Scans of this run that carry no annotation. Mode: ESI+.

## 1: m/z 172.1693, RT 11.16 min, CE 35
**Dominant [>50%]** 130.8889
**Minor [4-15%]** 152.0733
**Trace [<4%]** 137.1317 125.9189

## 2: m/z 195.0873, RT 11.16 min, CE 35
**Dominant [>50%]** 137.9152
**Major [15-50%]** 154.0537 177.0864
**Minor [4-15%]** 133.0311 88.9562 139.1226 159.2025
**Trace [<4%]** 167.0505 162.8259

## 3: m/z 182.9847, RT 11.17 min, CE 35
**Dominant [>50%]** 141.8720
**Trace [<4%]** 165.0113

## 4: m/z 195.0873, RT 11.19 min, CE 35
**Dominant [>50%]** 138.0279
**Major [15-50%]** 133.0147
**Minor [4-15%]** 177.0055 88.9870 151.0323
**Trace [<4%]** 153.9948 152.9576

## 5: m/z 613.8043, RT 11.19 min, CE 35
**Dominant [>50%]** 585.3225 597.1149
**Major [15-50%]** 569.1287 353.2000
**Minor [4-15%]** 357.9855 397.4645

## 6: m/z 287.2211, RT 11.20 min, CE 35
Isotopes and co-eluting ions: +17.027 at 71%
**Dominant [>50%]** 269.1420
**Major [15-50%]** 230.9836 245.2289 225.1985 171.0921 241.1142 205.1049 259.1624
**Minor [4-15%]** 259.7725 187.1565 255.0046 246.2666 146.8850 199.2173 270.2132

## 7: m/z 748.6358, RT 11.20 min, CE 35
**Dominant [>50%]** 321.6643
**Major [15-50%]** 718.2957 703.1631

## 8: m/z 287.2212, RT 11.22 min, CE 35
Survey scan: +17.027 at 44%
**Dominant [>50%]** 269.3127
**Major [15-50%]** 222.8860 245.8891 174.9116 201.1783 226.9860 173.0450 177.2082 245.2467
**Minor [4-15%]** 179.2313 188.9411 240.9268 249.0169 123.0809 182.9447

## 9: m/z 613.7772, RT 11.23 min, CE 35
**Dominant [>50%]** 595.4013 569.8333 605.1935
**Major [15-50%]** 222.0862 560.4377 356.3122

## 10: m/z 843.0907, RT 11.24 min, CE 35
**Dominant [>50%]** 787.6900 802.3121
**Major [15-50%]** 804.7077 797.4278

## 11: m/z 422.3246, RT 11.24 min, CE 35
**Dominant [>50%]** 391.2450 414.1217
**Major [15-50%]** 381.1690 262.0415 404.4709 377.3639
**Minor [4-15%]** 293.2524

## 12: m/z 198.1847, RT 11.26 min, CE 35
**Dominant [>50%]** 156.8180 82.9266
**Major [15-50%]** 96.8917 180.0248 95.0374 107.1280 128.1550 81.0546 68.9430 93.0847
**Minor [4-15%]** 121.0549 109.0595 72.0114 125.0300 99.8810 163.0825 85.9091 114.1314 98.8659 177.0013 142.0460
**Trace [<4%]** 71.0022 123.0399 161.9870 90.9036 139.1427

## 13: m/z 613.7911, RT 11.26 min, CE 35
**Dominant [>50%]** 595.8743 543.8776

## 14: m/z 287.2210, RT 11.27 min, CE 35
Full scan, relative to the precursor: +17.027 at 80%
**Dominant [>50%]** 245.9201 156.9304 224.8990 269.2347 217.1901 185.1872 215.2527
**Major [15-50%]** 210.8507 183.1132 199.2531

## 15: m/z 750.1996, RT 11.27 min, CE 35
**Dominant [>50%]** 722.1392
**Minor [4-15%]** 441.4778

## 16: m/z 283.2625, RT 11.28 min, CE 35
**Dominant [>50%]** 265.1764
**Major [15-50%]** 247.2112 241.9768 241.3035
**Minor [4-15%]** 176.9991 132.9474 195.1897 185.1734 95.0160 129.1435 213.1225
**Trace [<4%]** 255.2062 108.9957 121.1060 267.2797 226.8539 166.9891 225.2624 236.8743 139.1017 259.9998 221.9674 239.2225 137.0326

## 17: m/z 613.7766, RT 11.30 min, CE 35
**Dominant [>50%]** 582.8172
**Major [15-50%]** 605.1112 396.0112
**Minor [4-15%]** 595.3660 576.0429 589.9664 334.7733

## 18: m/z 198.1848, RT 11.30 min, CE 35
**Dominant [>50%]** 96.9647 156.9557 179.9784 106.9848 92.9563 120.9962 82.9887
**Major [15-50%]** 135.0959 113.9292 142.1442 99.9980
**Minor [4-15%]** 125.8667 171.0622 139.1674 81.1047 72.0964 127.9607

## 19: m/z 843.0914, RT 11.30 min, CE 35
**Dominant [>50%]** 821.1597 815.1290
**Major [15-50%]** 267.9959 744.5315 618.2063 824.4354

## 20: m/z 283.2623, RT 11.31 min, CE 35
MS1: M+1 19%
**Dominant [>50%]** 265.2397
**Major [15-50%]** 247.2616
**Minor [4-15%]** 259.8596 255.2349 213.1075 223.0172 177.0679 225.0349 239.0535
**Trace [<4%]** 149.1794 221.0396 185.1595 226.9199 80.9483 168.9743 154.9583 242.1909

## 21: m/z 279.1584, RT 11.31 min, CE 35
**Dominant [>50%]** 204.9123
**Major [15-50%]** 261.1594
**Minor [4-15%]** 194.9993 149.1380 237.9926 204.1695 216.9645 187.1383 167.0097 191.8376 207.2622
**Trace [<4%]** 101.0850 233.0984 161.1790

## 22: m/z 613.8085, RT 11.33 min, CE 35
**Dominant [>50%]** 607.1853
**Major [15-50%]** 596.1666
**Minor [4-15%]** 397.3109 355.2452

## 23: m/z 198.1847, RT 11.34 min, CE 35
**Dominant [>50%]** 156.8145 96.9297
**Major [15-50%]** 107.0356 179.9771 114.0120 82.8709 85.0137 121.0850 93.0019 108.8889 139.0849 95.0703
**Minor [4-15%]** 169.9819 100.0531 125.0212 85.9589 151.1516 127.8623 80.8905 178.1140 170.8497 181.1930 68.9121 72.0959 78.9896
**Trace [<4%]** 154.1096

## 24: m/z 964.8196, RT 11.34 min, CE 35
**Dominant [>50%]** 275.4575

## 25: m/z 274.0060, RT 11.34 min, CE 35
**Dominant [>50%]** 232.7939 227.9707
**Major [15-50%]** 255.1139 245.9534 153.0715 255.9459 257.1352 135.1089 240.0468 230.0205
**Minor [4-15%]** 180.8266 224.9779

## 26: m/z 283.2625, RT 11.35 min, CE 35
**Dominant [>50%]** 265.2936 241.9403
**Major [15-50%]** 247.1776 96.9765 177.0824 136.9769 121.0259 127.0416
**Minor [4-15%]** 241.2590 255.1997 213.2053 264.2268 175.0670 181.1411 92.9806 171.1036 142.8580 148.9827
**Trace [<4%]** 185.9696 196.0943 165.0130 239.2223

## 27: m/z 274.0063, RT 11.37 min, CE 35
**Dominant [>50%]** 232.9655 256.0775 227.9409
**Major [15-50%]** 135.0866 214.1122 215.1152 239.0556 203.2556 251.0463
**Minor [4-15%]** 217.1626 258.0272 173.2194 147.0171 189.1319

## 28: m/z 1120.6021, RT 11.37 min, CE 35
**Dominant [>50%]** 758.6010

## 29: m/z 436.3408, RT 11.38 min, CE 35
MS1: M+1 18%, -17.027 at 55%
**Dominant [>50%]** 391.0240
**Minor [4-15%]** 395.0982 399.1620 166.9646 427.3976 393.9423 422.1532
**Trace [<4%]** 269.1838 418.0455 286.3440 383.1381 149.0849

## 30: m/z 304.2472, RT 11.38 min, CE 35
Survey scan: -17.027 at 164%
**Dominant [>50%]** 262.9051 263.8961 286.7048
**Major [15-50%]** 258.9883 285.8622 182.9483
**Minor [4-15%]** 280.9067 274.0741 218.9360
**Trace [<4%]** 274.9117

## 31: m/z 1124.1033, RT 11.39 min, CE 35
**Dominant [>50%]** 693.6899

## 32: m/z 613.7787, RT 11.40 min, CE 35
**Dominant [>50%]** 551.2462
**Major [15-50%]** 573.8560 455.2117
**Minor [4-15%]** 569.3205 265.2096

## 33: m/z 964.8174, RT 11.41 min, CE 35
**Dominant [>50%]** 505.2347 411.6786

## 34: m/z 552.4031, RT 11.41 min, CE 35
**Dominant [>50%]** 534.0169 513.5417 532.2354
**Major [15-50%]** 535.2730 312.9059
**Minor [4-15%]** 143.8820

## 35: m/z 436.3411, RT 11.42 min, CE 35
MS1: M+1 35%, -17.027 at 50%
**Dominant [>50%]** 391.3803

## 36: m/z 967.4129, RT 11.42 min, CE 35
**Dominant [>50%]** 700.7717

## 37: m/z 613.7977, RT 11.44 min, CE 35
**Dominant [>50%]** 595.3026 355.3100 267.0345
**Major [15-50%]** 588.6398 570.2501

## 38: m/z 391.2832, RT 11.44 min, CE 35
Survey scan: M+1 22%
**Dominant [>50%]** 148.9471 149.9860 279.1002 280.1227 166.9617
**Major [15-50%]** 259.1614 374.0088 167.8894 366.9212
**Minor [4-15%]** 371.4027 375.0583 330.8644 174.9010 350.7132 261.9581 259.9707 333.0934 250.9786

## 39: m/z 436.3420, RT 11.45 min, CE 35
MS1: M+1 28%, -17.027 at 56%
**Dominant [>50%]** 391.0934
**Major [15-50%]** 390.3516
**Minor [4-15%]** 364.0836 407.8596 380.2781 377.4485 425.8741 419.1679 394.9295 378.1604 149.0334 291.1608
**Trace [<4%]** 309.2171

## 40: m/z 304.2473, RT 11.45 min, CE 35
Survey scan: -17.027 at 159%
**Dominant [>50%]** 286.7912 262.9063
**Minor [4-15%]** 267.8145 280.8460 228.2810 184.1684
**Trace [<4%]** 200.8341 259.1303

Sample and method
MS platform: LTQ-FT (Thermo Fisher Scientific)
This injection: a blank or control run
Dataset: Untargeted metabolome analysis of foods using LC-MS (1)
